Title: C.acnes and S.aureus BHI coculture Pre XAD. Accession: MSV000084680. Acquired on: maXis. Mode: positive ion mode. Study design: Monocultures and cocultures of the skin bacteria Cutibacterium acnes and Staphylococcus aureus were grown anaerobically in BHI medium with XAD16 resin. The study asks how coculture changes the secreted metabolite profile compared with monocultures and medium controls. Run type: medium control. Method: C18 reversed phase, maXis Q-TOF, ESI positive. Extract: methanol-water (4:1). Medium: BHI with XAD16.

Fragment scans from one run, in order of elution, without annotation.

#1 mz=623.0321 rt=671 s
243.9429;4.7
248.9836;5.9
269.9375;5.9
329.9580;5.5
331.9527;9.9
351.9615;9.9
353.9589;5.2
373.9629;6.5
391.9706;5.1
393.9688;21.0
395.9593;4.6
413.9753;9.6
415.9704;17.4
455.1967;4.8
455.9865;15.9
475.9893;23.7
477.9917;28.6
540.0052;100.0
541.0093;12.7
558.0207;27.8
559.0206;4.8
623.0314;87.6

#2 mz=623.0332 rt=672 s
269.9391;5.7
287.9482;7.8
289.9424;10.3
291.9352;6.8
311.9459;6.7
329.9543;7.3
331.9544;21.6
333.9506;5.8
351.9554;12.7
373.9704;6.8
393.9685;16.7
413.9730;12.5
415.9716;16.7
455.9873;20.2
457.9844;6.6
475.9937;18.4
477.9905;32.7
478.9912;6.0
540.0048;100.0
541.0065;11.1
558.0173;27.6
623.0289;90.2

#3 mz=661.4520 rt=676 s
115.0735;6.1
132.9875;6.7
157.1221;41.4
158.1221;5.7
177.0244;7.7
203.1000;5.7
215.1627;15.0
259.2124;6.4
274.2052;6.7
295.1827;8.3
330.0923;6.0
353.2276;8.1
354.2166;6.1
371.2453;8.4
430.2854;7.4
447.2951;8.5
454.9597;6.2
528.3608;5.7
551.3383;6.4
621.0062;6.3
659.5601;7.0
661.4522;100.0

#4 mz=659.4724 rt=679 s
99.0850;10.7
115.0762;13.8
157.1220;100.0
158.1288;12.2
159.1406;11.0
175.1336;12.2
206.1374;19.7
215.1640;37.0
216.1665;16.2
233.1716;15.8
273.2098;19.6
296.1816;9.8
331.2563;10.2
371.2388;14.9
372.2456;7.9
405.2249;8.3
429.2753;22.6
467.3683;8.1
489.3515;10.6
545.3618;7.7
657.2417;8.2
657.3379;9.7

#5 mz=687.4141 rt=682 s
223.0621;5.3
343.1754;3.5
353.1505;3.7
396.2646;3.4
405.2199;3.8
455.7202;4.4
645.3676;3.6
685.4324;22.9
687.4143;100.0

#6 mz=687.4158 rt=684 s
172.1031;4.5
211.0566;3.4
229.1515;3.7
257.1339;3.3
304.1793;3.2
360.0330;4.2
456.9827;3.5
481.2398;3.4
536.4773;4.0
685.4376;12.6
687.4167;100.0

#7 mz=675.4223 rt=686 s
519.2192;3.0
673.4724;3.2
673.5063;4.2
675.4240;100.0

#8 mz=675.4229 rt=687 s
111.0935;2.4
132.1004;2.8
196.1537;2.7
229.1654;3.4
464.3050;2.9
545.4597;2.7
554.1491;2.9
673.5302;3.4
675.4229;100.0

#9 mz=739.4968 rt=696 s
134.0733;6.6
151.1462;5.4
181.0853;9.7
231.1551;5.7
245.0973;6.3
269.0570;5.9
350.2111;5.9
481.1386;5.5
497.2710;43.4
515.2848;6.0
524.4699;5.5
564.4747;7.9
605.4834;5.9
647.4236;6.2
671.3770;5.9
673.5109;8.3
737.2993;7.0
737.4745;7.7
737.5188;5.7
739.4969;100.0

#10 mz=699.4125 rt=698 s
102.1301;3.6
123.0785;3.3
185.1081;4.9
215.0220;3.6
226.1774;3.4
355.0356;3.3
457.3298;3.4
697.4285;3.4
699.4152;100.0

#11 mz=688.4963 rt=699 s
99.0814;17.6
117.0898;46.3
124.0893;18.3
157.1218;100.0
158.1261;27.3
176.1351;26.1
215.1626;91.5
233.1826;35.0
255.1553;28.7
263.1998;17.1
264.1802;32.4
291.2154;16.9
355.2824;18.3
371.2353;40.3
387.2097;16.7
390.3528;16.4
487.3365;21.3
490.0469;16.2
527.3627;17.6
685.4471;26.9
686.4361;49.8
686.5331;21.8

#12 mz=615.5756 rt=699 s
152.1039;5.4
182.0174;5.8
193.0777;8.2
321.1568;7.0
491.2051;5.6
615.5803;100.0

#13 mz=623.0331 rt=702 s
125.9918;11.3
267.9418;9.4
274.9217;9.2
289.9403;12.8
290.9275;7.1
291.9373;7.3
311.9468;8.5
331.9522;12.2
349.9629;18.0
351.9626;21.0
353.9636;9.0
391.9781;7.8
393.9715;21.9
413.9751;21.8
415.9827;10.8
455.9870;30.5
475.9927;26.1
477.9897;47.8
540.0057;100.0
540.9999;6.7
558.0141;32.3
623.0344;75.1

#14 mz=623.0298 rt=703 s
247.9338;6.0
269.9346;17.3
329.9586;8.1
331.9496;12.6
333.9447;6.2
351.9590;10.1
353.9629;7.1
371.9814;6.9
393.9638;22.2
394.9754;6.2
395.9717;8.0
411.9861;6.2
413.9756;15.0
415.9720;22.8
416.9501;6.5
455.9882;14.4
475.9954;23.5
477.9924;44.4
540.0045;100.0
541.0113;12.2
558.0157;37.2
623.0294;87.0

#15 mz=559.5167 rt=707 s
111.0833;5.0
134.0098;5.3
176.0650;7.0
265.1378;4.8
268.1229;4.8
307.1550;6.1
321.1722;4.6
557.4393;14.7
559.5208;100.0

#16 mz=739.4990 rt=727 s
135.0028;4.9
179.0661;5.5
225.2273;5.1
337.1560;4.7
354.1309;4.9
497.2684;28.1
499.2771;5.8
563.4516;5.3
673.5043;5.0
674.4900;4.7
739.4925;100.0

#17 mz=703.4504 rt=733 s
157.9997;7.0
189.0139;6.0
222.0782;5.4
281.1350;5.5
281.2940;5.3
285.0130;7.2
563.3726;5.4
634.4244;5.3
703.4536;100.0

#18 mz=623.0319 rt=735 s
131.0636;13.4
176.0626;14.7
269.9380;20.9
289.9486;22.1
290.9287;14.1
309.9458;15.1
329.9588;14.4
331.9579;21.4
332.9955;15.1
393.9789;14.4
413.9735;23.0
415.9722;54.7
455.9841;28.7
457.9808;19.2
475.9916;20.1
477.9956;46.1
495.2677;22.7
540.0042;100.0
558.0186;71.4
620.4077;19.0
621.3851;20.6
623.0364;83.9

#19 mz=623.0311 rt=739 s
123.9963;8.7
165.9484;9.7
206.9745;8.5
214.9929;8.1
245.9385;13.0
290.9317;9.7
353.9563;11.2
393.9690;30.1
395.9572;11.8
413.9795;9.9
415.9825;14.1
455.9838;28.7
476.0006;17.9
477.9917;39.1
537.9935;8.7
540.0121;87.4
541.0106;15.4
558.0199;32.5
621.4227;17.2
623.0345;100.0

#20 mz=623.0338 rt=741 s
141.0214;9.3
182.9743;16.2
183.9629;9.7
188.0725;12.5
208.0964;9.3
289.9391;9.9
331.9556;21.3
349.9808;9.4
351.9622;16.7
393.9706;17.7
413.9789;10.6
415.9736;14.9
443.1880;10.6
455.9854;19.0
469.3595;12.0
475.9951;18.7
477.9997;24.3
540.0088;100.0
549.2951;9.7
558.0205;32.8
621.4139;12.6
623.0394;81.7

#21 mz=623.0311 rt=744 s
167.0685;10.5
268.9883;17.3
270.0004;10.4
289.9438;11.6
290.9236;9.8
310.0184;9.8
328.1294;10.2
333.9529;10.2
371.9667;10.9
393.9691;14.2
413.9846;31.2
455.9841;12.9
457.9803;11.0
475.9892;11.5
476.0202;20.2
477.9909;30.0
540.0044;92.7
541.0056;13.0
558.0103;24.8
580.2953;10.5
621.4077;10.9
623.0359;100.0

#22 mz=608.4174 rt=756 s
162.0478;3.7
176.0685;4.1
203.1319;2.6
225.0435;3.6
239.0977;14.4
247.1666;2.7
265.1335;2.7
281.0507;2.4
285.0132;6.7
293.1582;3.6
299.0569;3.3
300.0605;4.7
301.1313;2.8
303.0161;4.9
307.0187;3.5
355.0663;12.5
356.0664;3.4
357.0625;3.3
418.9922;2.8
421.2059;2.6
605.4250;3.1
608.4175;100.0

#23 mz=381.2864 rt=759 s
126.0900;11.1
127.0901;5.3
139.0572;5.3
178.0823;22.0
180.1021;16.6
206.1171;22.9
225.1630;8.1
234.1105;40.6
235.1146;8.3
236.1292;15.5
261.1629;5.5
263.1383;13.3
263.1706;10.1
279.1766;9.9
291.1725;69.3
292.1757;18.5
334.2179;6.2
336.1463;6.2
336.2313;47.4
337.2310;8.0
379.2724;7.3
381.2852;100.0

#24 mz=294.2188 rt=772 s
120.9877;5.4
125.0694;29.2
137.0703;11.3
152.1026;8.7
164.1056;6.2
172.0805;6.3
190.0815;7.5
191.1215;7.3
193.1332;23.7
221.1646;39.1
222.1665;12.1
225.0172;5.4
239.1204;6.2
247.1451;37.2
249.1601;100.0
250.1463;6.8
291.1738;6.2
292.1956;16.4
294.2168;28.0

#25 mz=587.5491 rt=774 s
129.0579;4.4
190.0427;4.6
191.0267;4.0
209.0875;3.9
210.0524;4.1
238.0127;3.9
269.0443;4.0
283.1142;5.1
283.1478;4.1
305.1771;5.1
379.9995;3.8
436.2747;3.9
585.3072;5.1
585.4091;3.9
587.5458;100.0

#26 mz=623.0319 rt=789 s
248.9822;3.3
269.9371;4.2
289.9406;7.7
291.9374;3.4
331.9527;13.3
333.9484;3.4
351.9615;8.9
353.9554;4.5
391.9737;3.7
393.9709;18.6
413.9778;12.3
415.9724;12.0
455.9876;18.3
457.9818;4.5
475.9934;22.0
477.9884;39.2
540.0056;100.0
541.0089;10.4
558.0153;26.5
559.0176;4.2
602.0197;3.8
623.0319;93.1

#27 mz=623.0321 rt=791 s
269.9368;4.0
287.9483;4.7
289.9435;5.9
329.9604;4.4
331.9523;9.5
333.9498;4.0
351.9597;7.4
373.9647;5.1
393.9689;24.4
395.9672;4.7
413.9773;12.3
415.9712;14.3
455.9882;19.9
457.9833;7.7
475.9943;22.7
477.9894;40.4
478.9877;6.5
540.0054;95.1
541.0063;11.9
558.0148;31.3
559.0212;4.3
623.0309;100.0

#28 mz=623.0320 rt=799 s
287.9450;3.9
289.9416;5.9
331.9525;12.6
351.9590;9.0
373.9626;3.8
393.9714;19.0
395.9677;4.1
413.9757;13.7
415.9729;13.3
455.9866;19.1
457.9839;5.4
475.9928;19.1
477.9885;36.2
540.0061;94.4
541.0078;10.2
558.0173;29.5
623.0316;100.0

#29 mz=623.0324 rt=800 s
287.9474;4.0
289.9427;5.6
290.9265;4.0
309.9509;3.9
329.9596;4.8
331.9523;12.8
333.9489;4.3
351.9579;8.0
373.9630;3.9
393.9696;22.2
395.9644;4.0
413.9758;14.6
415.9709;13.8
455.9867;21.7
457.9819;5.2
475.9918;24.5
477.9889;40.4
478.9870;3.8
540.0049;100.0
541.0092;12.3
558.0154;34.0
623.0316;97.6

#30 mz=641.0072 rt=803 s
174.9012;21.4
183.1386;20.8
244.1288;38.5
255.1610;17.7
465.2726;22.1
469.8253;18.5
493.3944;24.5
495.8013;25.5
497.9055;19.0
502.7612;17.4
506.2255;17.7
528.6252;22.4
569.9662;18.8
581.9031;18.5
584.7449;18.8
602.0208;100.0
603.0186;20.3
622.0255;43.5
623.0338;23.7

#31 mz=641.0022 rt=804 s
120.0525;15.4
188.9171;12.7
230.1094;16.5
290.9079;13.7
294.9650;15.6
299.0558;18.6
319.0991;14.6
354.9099;14.5
387.1760;12.9
460.7686;15.6
469.3128;19.2
520.9695;15.2
526.1773;13.3
544.2657;14.6
551.8516;12.9
559.1694;15.6
579.2877;14.1
582.2036;16.0
597.2468;14.8
602.0204;100.0
622.0344;35.4
641.0031;27.0

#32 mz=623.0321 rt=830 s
289.9441;5.7
290.9276;3.9
331.9536;10.1
333.9508;3.8
351.9600;6.1
393.9715;20.1
413.9769;13.7
415.9726;12.4
455.9887;16.7
457.9839;5.8
475.9943;20.0
477.9890;34.8
478.9894;5.2
540.0068;94.1
541.0075;9.5
558.0168;30.6
559.0183;3.7
623.0323;100.0

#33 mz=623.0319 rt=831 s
289.9431;5.1
290.9277;4.5
291.9379;4.1
329.9597;3.6
331.9542;9.4
333.9491;3.6
351.9592;6.2
353.9569;5.1
393.9718;19.6
413.9765;13.0
415.9714;11.3
455.9890;18.0
457.9833;5.6
475.9931;19.3
477.9898;38.0
478.9875;3.7
540.0060;87.1
541.0084;11.5
558.0173;32.2
559.0182;3.8
623.0313;100.0

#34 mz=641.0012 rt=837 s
285.9315;10.0
287.9580;8.8
410.1378;8.7
582.0083;10.2
602.0247;100.0
603.0140;9.6
